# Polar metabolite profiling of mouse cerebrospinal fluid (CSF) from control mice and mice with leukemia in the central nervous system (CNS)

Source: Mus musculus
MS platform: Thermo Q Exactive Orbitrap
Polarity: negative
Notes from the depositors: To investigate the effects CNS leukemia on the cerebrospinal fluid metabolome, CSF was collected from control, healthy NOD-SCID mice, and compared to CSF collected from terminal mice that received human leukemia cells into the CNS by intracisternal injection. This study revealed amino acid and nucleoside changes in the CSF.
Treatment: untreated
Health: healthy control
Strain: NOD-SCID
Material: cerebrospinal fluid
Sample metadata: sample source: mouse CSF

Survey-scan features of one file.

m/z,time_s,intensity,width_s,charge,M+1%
257.872,295,5.1e6,27,-,-
262.983,295,3.9e6,5,-,-
164.018,296,5.4e6,60,-,-
791.017,296,5.1e6,8,-,-
154.996,296,4.7e6,29,-,-
307.004,296,4.3e6,30,-,-
394.762,296,3.5e6,7,-,-
229.993,296,2.5e6,5,-,-
394.878,296,2.1e6,5,-,-
307.129,296,1.2e6,16,-,-
261.600,297,1.7e6,111,-,-
262.989,298,5.0e6,40,-,-
171.015,298,4.9e6,98,-,-
212.984,298,3.9e6,95,-,-
261.990,298,2.5e6,6,-,-
215.987,298,1.6e6,8,-,-
233.986,298,1.2e6,5,-,-
395.170,301,3.7e6,27,-,-
258.093,301,5.2e6,14,-,-
257.868,301,3.6e6,6,-,-
232.986,301,3.6e6,13,-,-
258.004,301,3.5e6,5,-,-
87.009,301,3.2e6,38,-,-
226.009,301,2.1e6,8,-,-
302.015,301,1.5e6,8,-,-
394.909,303,3.5e6,3,-,-
156.001,303,3.1e6,19,-,-
178.987,303,2.7e6,8,-,-
259.963,303,1.4e6,8,-,-
174.002,304,4.0e6,19,-,-
262.983,304,3.6e6,8,-,-
243.990,304,2.7e6,5,-,-
348.012,304,2.2e6,25,-,-
177.979,306,4.0e6,29,-,-
395.995,306,3.8e6,5,-,-
303.007,307,4.6e5,6,-,-
175.010,307,5.4e6,67,-,-
394.759,307,4.8e6,7,-,-
260.970,307,2.0e6,17,-,-
310.977,307,1.6e6,19,-,-
226.009,309,3.8e6,5,-,-
214.995,309,3.4e6,8,-,-
256.974,309,2.6e6,10,-,-
286.972,309,1.7e6,6,-,-
261.592,310,1.4e6,111,-,-
303.984,310,6.0e5,6,-,-
395.015,311,3.0e6,40,-,-
350.987,311,2.7e6,6,-,-
258.029,311,1.5e6,5,-,-
394.754,314,5.4e6,7,-,-
201.002,314,4.6e6,14,-,-
134.007,314,3.8e6,11,-,-
214.987,314,3.5e6,27,-,-
394.916,314,3.2e6,19,-,-
111.994,314,3.2e6,17,-,-
91.700,314,2.2e6,40,-,-
189.992,314,2.0e6,8,-,-
278.998,314,1.4e6,5,-,-
345.002,315,3.6e6,29,-,-
226.009,315,2.1e6,17,-,-
322.989,315,2.0e6,37,-,-
258.092,317,5.0e6,3,-,-
112.987,317,3.0e6,17,-,-
229.016,317,2.2e6,6,-,-
395.995,319,3.9e6,8,-,-
138.991,319,2.6e6,10,-,-
244.008,319,1.7e6,25,-,-
164.989,320,3.3e6,57,-,-
120.999,320,2.5e6,8,-,-
259.970,322,4.1e6,41,-,-
123.986,322,2.6e6,6,-,-
394.753,323,5.4e6,6,-,-
257.955,323,2.5e6,3,-,-
194.011,323,2.3e6,10,-,-
258.977,325,4.4e6,7,-,-
302.014,325,2.5e6,6,-,-
305.978,325,2.2e6,8,-,-
258.999,325,1.9e6,6,-,-
178.987,325,1.9e6,10,-,-
228.979,326,5.0e6,10,-,-
87.995,326,4.8e6,81,-,-
174.002,326,3.2e6,29,-,-
228.996,326,2.5e6,8,-,-
278.998,326,2.1e6,8,-,-
257.869,328,5.3e6,4,-,-
270.997,328,5.1e6,7,-,-
258.004,328,3.8e6,6,-,-
262.983,328,3.7e6,14,-,-
395.941,328,3.0e6,6,-,-
350.953,328,2.4e6,8,-,-
303.006,328,1.7e6,6,-,-
259.963,330,1.9e6,8,-,-
257.873,331,4.2e6,19,-,-
124.987,331,3.6e6,32,-,-
214.995,331,3.2e6,13,-,-
111.994,331,3.0e6,8,-,-
160.489,331,2.5e6,11,-,-
243.985,331,2.4e6,17,-,-
234.985,331,2.2e6,7,-,-
310.977,334,2.5e6,32,-,-
257.870,334,5.1e6,6,-,-
278.983,334,3.9e6,62,-,-
205.974,334,3.1e6,17,-,-
134.007,334,3.0e6,8,-,-
230.994,334,2.5e6,6,-,-
244.008,334,2.4e6,4,-,-
279.991,334,2.0e6,8,-,-
396.934,334,1.9e6,6,-,-
88.106,336,4.3e6,87,-,-
88.107,336,3.7e6,57,-,-
154.994,336,3.2e6,35,-,-
112.987,336,2.9e6,14,-,-
243.990,336,2.6e6,6,-,-
225.997,338,4.0e6,6,-,-
258.090,338,2.9e6,7,-,-
278.999,338,2.7e6,13,-,-
394.878,338,2.6e6,8,-,-
257.935,338,2.4e6,5,-,-
348.012,338,2.3e6,10,-,-
302.015,338,2.2e6,10,-,-
258.094,339,4.0e6,6,-,-
229.993,339,2.8e6,10,-,-
394.759,341,5.4e6,11,-,-
154.996,341,4.6e6,36,-,-
201.021,341,4.1e6,24,-,-
140.990,341,2.8e6,11,-,-
395.023,341,2.1e6,11,-,-
309.993,341,1.9e6,8,-,-
228.008,341,1.9e6,22,-,-
261.990,341,1.8e6,10,-,-
258.999,341,1.5e6,6,-,-
307.004,342,4.2e6,19,-,-
258.089,342,4.1e6,4,-,-
258.004,342,3.5e6,6,-,-
134.007,342,3.3e6,11,-,-
256.974,342,2.6e6,11,-,-
226.009,342,1.6e6,6,-,-
233.986,342,1.4e6,5,-,-
689.027,343,1.6e6,13,-,-
198.015,344,3.5e6,17,-,-
189.992,344,2.8e6,6,-,-
198.002,344,2.1e6,6,-,-
233.976,344,1.8e6,8,-,-
235.977,344,1.7e6,10,-,-
561.990,344,1.6e6,5,-,-
148.994,346,3.1e6,33,-,-
156.001,346,2.7e6,22,-,-
257.959,346,2.6e6,6,-,-
426.938,346,2.6e6,5,-,-
394.871,346,1.6e6,3,-,-
243.990,346,1.6e6,6,-,-
588.040,346,1.5e6,5,-,-
262.983,347,2.0e6,11,-,-
212.984,347,2.3e6,8,-,-
319.003,347,1.6e6,29,-,-
80.965,350,2.2e6,27,-,-
145.014,352,4.0e6,8,-,-
230.008,352,1.2e6,8,-,-
395.054,352,9.0e5,4,-,-
323.981,352,8.0e5,13,-,-
259.046,353,1.1e6,10,-,-
394.908,353,1.7e6,6,-,-
594.978,353,7.9e5,6,-,-
247.063,355,2.4e6,10,-,-
270.062,355,1.4e6,8,-,-
253.035,355,1.0e6,5,-,-
91.700,355,1.0e6,6,-,-
426.938,357,4.8e6,4,-,-
94.981,357,4.7e6,24,-,-
186.046,357,2.8e6,5,-,-
154.996,357,2.7e6,10,-,-
261.042,357,1.7e6,3,-,-
91.029,357,1.5e6,17,-,-
335.017,357,1.4e6,17,-,-
395.030,357,1.1e6,5,-,-
103.015,357,9.9e5,11,-,-
394.824,357,8.9e5,3,-,-
194.011,357,8.6e5,6,-,-
399.960,357,7.5e5,8,-,-
241.036,358,1.7e6,13,-,-
245.030,358,3.6e6,34,-,-
130.087,358,3.1e6,22,-,-
625.952,358,2.5e6,60,-,-
395.023,358,1.1e6,10,-,-
278.999,358,1.0e6,10,-,-
303.053,358,8.4e5,5,-,-
243.990,358,8.2e5,3,-,-
98.994,358,6.2e5,10,-,-
275.041,358,5.4e5,8,-,-
231.051,360,4.6e5,6,-,-
98.743,361,5.0e6,25,-,-
197.977,361,3.7e6,6,-,-
353.974,361,3.0e6,3,-,-
257.963,361,2.9e6,4,-,-
395.995,361,2.8e6,11,-,-
135.057,361,2.0e6,17,-,-
274.000,361,1.9e6,4,-,-
181.992,361,1.8e6,13,-,-
123.056,361,1.2e6,8,-,-
394.885,361,1.2e6,6,-,-
306.962,361,1.2e6,5,-,-
348.012,361,9.6e5,5,-,-
126.986,361,8.9e5,6,-,-
91.700,361,8.5e5,10,-,-
626.954,361,8.5e5,18,-,-
228.979,361,8.4e5,5,-,-
395.015,362,1.8e6,17,-,-
276.017,363,4.9e6,42,-,-
395.179,363,2.8e6,10,-,-
316.041,363,2.4e6,30,-,-
154.996,363,2.1e6,5,-,-
586.993,363,1.1e6,16,-,-
201.992,363,9.4e5,13,-,-
113.024,363,9.1e5,8,-,-
243.051,363,7.3e5,6,-,-
230.009,363,6.7e5,5,-,-
271.035,363,6.4e5,5,-,-
277.944,363,5.0e5,8,-,-
759.973,365,5.4e6,49,-,-
245.015,365,3.8e6,33,-,-
108.004,365,1.2e6,14,-,-
201.041,365,1.1e6,10,-,-
246.067,365,7.6e5,9,-,-
394.824,365,6.9e5,8,-,-
121.041,365,6.6e5,8,-,-
84.331,365,4.6e5,29,-,-
111.009,366,1.9e6,21,-,-
125.024,366,8.5e5,14,-,-
396.175,366,4.9e5,8,-,-
416.947,367,4.5e6,3,-,-
148.044,368,1.5e6,6,-,-
394.765,368,9.2e5,8,-,-
149.046,368,7.5e5,16,-,-
88.106,368,6.7e5,19,-,-
99.009,369,2.3e6,24,-,-
261.062,369,1.5e6,11,-,-
123.994,369,8.8e5,8,-,-
333.018,369,6.1e5,10,-,-
259.970,369,5.8e5,8,-,-
627.948,369,5.0e5,13,-,-
153.992,371,1.6e6,11,-,-
156.001,371,9.2e5,13,-,-
131.035,371,7.3e5,13,-,-
231.051,371,5.6e5,6,-,-
217.020,372,1.7e6,40,-,-
277.009,372,1.5e6,40,-,-
394.916,372,1.2e6,19,-,-
303.053,372,1.1e6,12,-,-
155.035,372,6.4e5,8,-,-
84.332,372,5.0e5,22,-,-
760.968,374,2.8e6,46,1,31
203.083,374,1.2e6,21,-,-
184.025,374,6.8e5,24,-,-
98.994,374,5.0e5,6,-,-
89.027,376,2.1e6,8,-,-
395.995,376,1.9e6,10,-,-
394.764,376,1.1e6,6,-,-
395.990,376,9.6e5,7,-,-
208.037,376,6.5e5,6,-,-
198.986,376,5.8e5,6,-,-
795.940,376,5.7e5,16,-,-
229.977,377,7.9e5,5,-,-
395.023,377,6.9e5,10,-,-
135.057,377,6.5e5,14,-,-
366.971,377,5.6e5,11,-,-
399.960,377,5.3e5,8,-,-
277.018,377,5.2e5,24,-,-
275.005,377,4.9e5,10,-,-
199.025,379,7.9e5,6,-,-
349.060,379,5.4e5,13,-,-
320.067,379,5.2e5,6,-,-
152.035,379,4.7e5,6,-,-
148.044,380,3.4e6,16,-,-
566.978,380,1.1e6,33,-,-
201.088,380,1.1e6,17,-,-
197.977,380,7.9e5,10,-,-
726.996,380,7.3e5,17,-,-
160.062,380,6.8e5,14,-,-
555.021,382,4.5e5,6,-,-
171.005,382,3.4e6,33,-,-
71.014,382,3.1e6,24,-,-
235.046,382,9.1e5,30,-,-
394.909,382,6.2e5,3,-,-
82.030,382,4.8e5,17,-,-
154.058,384,2.0e6,24,-,-
141.019,384,1.8e6,27,-,-
118.999,384,5.2e5,8,-,-
556.982,385,6.1e5,21,-,-
89.047,385,5.7e5,17,-,-
199.991,385,5.2e5,40,-,-
165.067,385,5.2e5,16,-,-
153.031,385,4.5e5,6,-,-
247.046,386,6.1e5,30,-,-
426.938,387,4.1e6,5,-,-
159.030,387,4.0e6,22,-,-
583.016,387,3.8e6,4,1,27
289.037,387,3.5e6,3,-,-
243.032,387,2.9e6,21,-,-
99.009,387,1.8e6,21,-,-
395.170,387,1.7e6,7,-,-
394.752,387,1.6e6,6,-,-
403.069,387,1.3e6,3,-,-
582.019,387,1.1e6,4,-,-
201.058,387,1.0e6,27,-,-
689.027,387,8.3e5,5,-,-
288.041,387,8.1e5,4,-,-
814.921,387,7.0e5,8,-,-
295.885,387,5.4e5,23,-,-
121.051,387,5.1e5,11,-,-
148.044,388,2.9e6,6,1,15
100.040,388,2.7e6,49,-,-
245.039,388,1.5e6,128,-,-
337.042,388,1.4e6,33,-,-
115.021,388,1.3e6,29,-,-
98.025,388,1.1e6,38,-,-
287.058,388,7.7e5,25,-,-
214.053,388,5.8e5,27,-,-
525.009,388,5.1e5,16,-,-
158.046,388,4.8e5,14,-,-
586.009,388,4.7e5,15,-,-
178.072,388,4.5e5,30,-,-
89.027,390,2.3e6,17,-,-
89.028,390,1.8e6,6,-,-
187.049,390,8.6e5,14,-,-
139.051,390,7.4e5,21,-,-
245.048,390,6.2e5,21,-,-
148.033,390,6.2e5,13,-,-
246.067,390,5.4e5,13,-,-
239.077,390,4.7e5,5,-,-
178.044,390,4.6e5,8,-,-
242.036,391,7.8e5,10,-,-
161.009,391,3.6e6,33,-,-
359.080,391,1.1e6,21,-,-
157.062,391,8.9e5,19,-,-
89.002,391,7.7e5,27,-,-
181.072,391,6.2e5,11,-,-
391.071,391,5.3e5,29,-,-
172.025,393,2.4e6,25,-,-
395.175,393,8.6e5,21,-,-
288.918,393,8.5e5,21,-,-
306.967,393,6.3e5,3,-,-
394.764,393,5.5e5,12,-,-
288.053,395,8.0e5,43,-,-
221.012,395,5.7e5,4,-,-
834.904,395,4.8e5,21,-,-
315.053,395,4.8e5,8,-,-
89.027,396,1.9e6,16,-,-
217.053,396,1.3e6,30,-,-
198.041,396,7.2e5,35,-,-
275.058,396,7.0e5,22,-,-
89.021,398,7.3e5,11,-,-
200.998,399,4.7e5,37,-,-
123.902,399,4.5e5,32,-,-
814.921,399,4.5e5,11,-,-
163.061,401,3.1e6,17,-,-
260.046,401,2.4e6,29,-,-
460.901,401,7.5e5,49,-,-
166.054,401,4.9e5,37,-,-
143.035,401,4.6e5,18,-,-
172.025,403,2.1e6,14,-,-
229.083,403,6.3e5,21,-,-
89.047,403,5.2e5,11,-,-
395.942,403,4.4e5,10,-,-
103.040,404,4.6e6,41,-,-
224.086,405,7.4e5,16,-,-
355.052,406,1.0e6,43,-,-
277.074,406,8.7e5,13,-,-
146.018,406,6.2e5,32,-,-
394.750,406,5.0e5,10,-,-
197.977,406,4.7e5,6,-,-
111.009,407,3.8e6,13,-,-
243.062,407,1.6e6,17,-,-
99.009,407,1.5e6,8,-,-
270.102,407,5.0e5,40,-,-
101.024,409,5.4e6,62,-,-
286.919,409,1.3e6,60,-,-
458.902,409,1.2e6,43,-,-
237.125,409,5.3e5,29,-,-
179.056,411,1.1e6,56,-,-
148.062,411,7.2e5,52,-,-
221.067,414,7.6e5,19,-,-
155.010,417,2.7e6,27,-,-
173.001,417,7.4e5,8,-,-
365.037,419,3.7e6,22,1,16
117.019,419,2.5e6,21,-,-
568.983,419,1.4e6,25,-,-
134.046,420,5.0e5,14,-,-
169.008,420,4.7e5,14,-,-
287.041,422,3.2e6,29,1,13
173.001,422,1.1e6,13,-,-
435.079,422,5.1e5,19,-,-
369.008,423,7.7e5,8,1,19
217.003,423,5.4e5,19,-,-
421.063,423,4.5e5,17,-,-
99.009,425,1.5e6,16,-,-
173.016,425,1.1e6,10,-,-
334.059,425,8.4e5,17,-,-
306.064,425,8.0e5,13,-,-
451.074,425,7.0e5,17,1,40
411.043,425,6.9e5,13,-,-
